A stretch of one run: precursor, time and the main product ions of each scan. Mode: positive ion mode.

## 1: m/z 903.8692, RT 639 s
idx;m/z;Abundance
1;604.533;100
2;602.519;90
3;606.549;82
4;603.530;69
5;601.515;61
6;605.547;54
7;886.789;36
8;630.551;20
9;576.504;12
10;578.520;9
11;629.547;9
12;575.500;7
13;868.778;6
14;263.236;4

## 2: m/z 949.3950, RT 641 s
idx;m/z;Abundance
1;949.394;100
2;644.937;27
3;612.881;16
4;645.947;16
5;933.788;7
6;613.887;6
7;88.113;3
8;102.129;2
9;933.748;1
10;664.662;1
11;643.924;1
12;889.579;1

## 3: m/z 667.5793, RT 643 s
idx;m/z;Abundance
1;370.354;100
2;369.350;78
3;161.132;4
4;147.117;4

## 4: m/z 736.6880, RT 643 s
idx;m/z;Abundance
1;736.686;100
2;88.113;89
3;701.565;18
4;431.280;8
5;88.076;7
6;719.555;6
7;178.996;4
8;719.488;3
9;369.350;3

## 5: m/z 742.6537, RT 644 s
idx;m/z;Abundance
1;397.382;100
2;369.348;6
3;243.209;4

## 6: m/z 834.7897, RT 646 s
idx;m/z;Abundance
1;834.785;100
2;561.521;88
3;537.520;79
4;184.073;22
5;575.500;17
6;535.505;17
7;817.757;14
8;577.522;12
9;774.576;11
10;563.532;8
11;589.554;6
12;533.489;6
13;565.553;3
14;605.556;3

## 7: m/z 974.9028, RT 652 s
idx;m/z;Abundance
1;974.905;100
2;873.769;30
3;88.113;7
4;872.759;3
5;872.786;3
6;100.114;2
7;872.813;1
8;889.771;1
9;579.529;1

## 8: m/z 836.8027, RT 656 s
idx;m/z;Abundance
1;563.536;100
2;836.797;70
3;537.520;64
4;577.517;17
5;819.775;16
6;565.552;10
7;535.506;8
8;591.567;8
9;184.072;5

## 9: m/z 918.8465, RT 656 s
idx;m/z;Abundance
1;918.840;100
2;621.576;22
3;575.500;14
4;645.578;12
5;603.530;10
6;617.545;10
7;619.559;9
8;631.564;2
9;589.513;2
10;605.546;2
11;661.607;2
12;561.483;2
13;659.593;1
14;547.465;1

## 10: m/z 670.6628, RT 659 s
idx;m/z;Abundance
1;370.354;100
2;371.357;72
3;369.350;39

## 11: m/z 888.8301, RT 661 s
idx;m/z;Abundance
1;888.823;100
2;593.583;30
3;591.568;27
4;615.568;23
5;871.803;14
6;589.551;11
7;587.537;11
8;601.512;7
9;573.485;6
10;603.528;5
11;617.584;5
12;565.551;3
13;575.504;2
14;787.597;1

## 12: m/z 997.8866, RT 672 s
idx;m/z;Abundance
1;997.874;100
2;939.829;16
3;678.637;6
4;915.819;3
5;980.879;3
6;677.635;2
7;676.627;2
8;649.609;2
9;696.615;1
10;980.850;1
11;678.665;1
12;598.484;1
13;597.474;1
14;980.711;1

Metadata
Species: Rattus norvegicus
Sex: Female
Method: RP LC-QTOF
Treatment: untrained control
Time: 106 week of age
Strain: high responder to training (HRT)
Material: plasma
Title: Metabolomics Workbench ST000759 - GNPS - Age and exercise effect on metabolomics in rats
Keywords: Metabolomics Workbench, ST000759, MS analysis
